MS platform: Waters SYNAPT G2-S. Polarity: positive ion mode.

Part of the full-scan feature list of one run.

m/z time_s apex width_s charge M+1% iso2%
394.223 266 6.2e2 5 - - -
359.072 266 6.1e2 3 - - -
181.049 266 5.2e2 6 - - -
229.085 266 4.4e2 5 - - -
535.075 266 3.9e2 4 - - -
153.055 266 3.7e2 4 - - -
497.070 267 7.0e2 4 - - -
193.122 267 3.8e2 16 - - -
149.014 268 5.6e2 21 - - -
344.153 269 7.2e2 17 - - -
249.872 269 3.6e2 31 - - -
412.142 271 8.4e3 5 1 26 -
277.047 271 7.9e3 5 1 20 -
364.139 271 2.8e3 5 1 22 -
325.212 271 2.6e3 5 1 25 -
271.076 271 2.6e3 5 - - -
261.073 271 2.3e3 4 1 21 -
285.103 271 1.7e3 6 - - -
239.059 271 1.6e3 6 - - -
425.174 271 1.3e3 4 - - -
165.091 271 9.3e2 6 - - -
173.083 271 8.8e2 5 - - -
188.107 271 8.8e2 7 - - -
225.071 271 8.3e2 5 - - -
199.075 271 8.0e2 4 - - -
458.202 271 6.4e2 5 - - -
223.094 271 6.4e2 5 - - -
439.164 271 5.8e2 5 - - -
434.125 271 5.8e2 4 - - -
531.105 271 5.2e2 4 - - -
339.019 271 5.1e2 5 - - -
371.035 271 5.0e2 5 - - -
303.048 271 4.7e2 6 - - -
300.029 271 4.6e2 4 - - -
156.015 271 3.9e2 5 - - -
293.020 271 3.8e2 4 - - -
390.121 272 1.4e3 4 - - -
236.111 272 1.4e3 5 - - -
265.143 272 1.1e3 6 - - -
396.112 272 1.1e3 4 - - -
243.081 272 8.3e2 6 - - -
147.010 272 7.4e2 5 - - -
197.062 272 7.1e2 4 - - -
247.132 272 5.3e2 14 - - -
343.039 272 4.5e2 6 - - -
280.097 272 3.9e2 10 - - -
163.040 273 1.7e3 7 - - -
267.158 273 5.8e2 6 - - -
263.164 273 4.7e2 6 - - -
236.987 275 3.6e2 27 - - -
353.067 276 1.6e3 6 - - -
194.118 276 4.7e2 34 - - -
372.238 277 1.1e3 5 - - -
235.132 277 3.9e2 32 - - -
105.004 277 3.6e2 11 - - -
226.144 278 2.3e3 5 - - -
266.137 278 1.1e3 5 - - -
109.101 278 4.1e2 8 - - -
406.186 279 2.9e3 5 1 17 -
272.149 279 5.7e2 5 - - -
230.154 279 4.9e2 4 - - -
390.154 279 4.7e2 3 - - -
720.413 279 4.5e2 5 2 77 -
209.118 279 4.5e2 9 - - -
363.137 279 4.4e2 5 - - -
232.991 279 3.7e2 9 - - -
150.091 280 1.7e3 5 - - -
168.103 280 6.6e2 4 - - -
285.076 281 3.2e3 4 - - -
447.092 281 6.2e2 5 - - -
253.178 281 5.9e2 5 - - -
238.066 281 5.6e2 5 - - -
461.107 281 4.7e2 7 - - -
137.988 282 6.6e2 31 - - -
232.181 283 1.8e3 4 - - -
467.095 283 1.2e3 5 - - -
276.171 283 7.1e2 5 - - -
181.122 283 4.0e2 9 - - -
175.149 284 7.1e2 8 - - -
237.148 284 4.9e2 6 - - -
376.216 284 4.1e2 5 - - -
399.163 285 1.7e3 5 - - -
201.149 285 1.5e3 5 - - -
451.124 285 1.4e3 5 - - -
275.092 285 1.0e3 5 - - -
192.048 285 8.4e2 5 - - -
193.159 285 8.0e2 5 - - -
409.182 285 7.3e2 6 - - -
359.169 285 6.4e2 4 - - -
165.127 285 6.3e2 5 - - -
147.117 285 4.9e2 7 - - -
411.161 285 4.1e2 13 - - -
388.179 287 4.3e2 22 - - -
260.074 288 6.8e2 5 - - -
253.155 289 2.1e3 6 - - -
285.102 289 1.0e3 7 - - -
351.016 289 6.9e2 10 - - -
243.080 289 6.2e2 6 - - -
223.095 289 4.5e2 5 - - -
301.074 289 3.7e2 11 - - -
